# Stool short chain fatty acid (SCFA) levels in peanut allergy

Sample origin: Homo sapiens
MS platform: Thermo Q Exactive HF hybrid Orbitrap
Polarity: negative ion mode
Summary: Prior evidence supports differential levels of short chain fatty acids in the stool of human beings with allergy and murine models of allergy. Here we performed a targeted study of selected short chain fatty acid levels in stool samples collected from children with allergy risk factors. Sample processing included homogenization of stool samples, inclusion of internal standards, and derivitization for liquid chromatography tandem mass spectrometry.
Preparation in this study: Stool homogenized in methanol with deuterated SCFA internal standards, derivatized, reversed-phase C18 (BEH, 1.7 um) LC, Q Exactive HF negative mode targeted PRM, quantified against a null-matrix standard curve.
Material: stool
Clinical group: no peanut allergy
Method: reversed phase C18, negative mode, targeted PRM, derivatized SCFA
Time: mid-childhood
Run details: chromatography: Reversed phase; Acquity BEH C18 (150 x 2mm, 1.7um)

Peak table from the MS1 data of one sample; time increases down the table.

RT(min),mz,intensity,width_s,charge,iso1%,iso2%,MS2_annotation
10.19,255.1057,3.6e4,5,1,19,-,
10.19,297.0616,3.5e4,11,1,18,-,
10.20,325.1112,4.8e4,5,-,-,-,
10.21,206.0564,1.4e5,3,1,11,-,
10.22,427.1105,6.1e4,52,-,-,-,
10.22,331.1911,3.2e4,3,1,22,-,
10.22,382.1304,3.6e4,49,-,-,-,
10.24,381.1351,6.0e4,5,1,20,-,
10.24,313.1476,5.5e5,4,1,16,5,C16H25O4S-
10.26,216.9651,1.7e6,3,1,7,32,
10.31,355.1946,1.3e5,14,-,-,-,
10.31,357.1375,1.0e5,12,1,21,-,
10.31,213.1489,4.5e4,8,1,14,-,
10.32,329.1755,6.8e5,3,1,23,2,
10.32,397.1629,3.6e5,3,1,22,3,
10.32,375.1810,2.9e5,3,1,24,3,
10.32,465.1503,9.6e4,3,1,26,-,
10.32,459.1337,3.6e4,3,1,24,-,
10.32,387.1343,3.4e4,3,1,25,33,
10.32,283.1007,3.0e4,6,-,-,-,
10.35,262.9127,6.6e4,3,-,-,-,
10.36,173.1173,4.1e4,5,-,-,-,
10.40,371.1894,4.2e4,3,1,20,-,
10.41,420.1675,3.9e4,3,1,27,-,
10.43,243.1597,6.2e4,3,1,15,-,
10.44,170.9432,9.9e4,35,-,-,-,
10.44,334.1203,3.3e4,4,1,19,-,
10.45,319.1548,3.7e4,3,1,23,-,
10.46,299.1597,3.2e4,4,-,-,-,
10.51,325.1479,4.2e5,8,1,18,5,
10.51,371.1894,4.5e4,4,1,21,-,
10.53,369.1374,5.2e4,6,1,23,-,
10.53,393.1352,4.7e4,8,1,19,-,
10.55,381.1351,2.8e5,4,1,19,5,
10.55,443.1056,3.2e4,3,-,-,-,
10.55,313.1477,2.6e6,4,1,17,5,
10.55,449.1226,7.0e4,4,1,20,-,
10.55,371.1062,4.7e4,4,1,17,36,
10.59,495.3172,6.1e4,12,1,21,-,
10.59,299.1647,3.3e4,3,1,22,-,
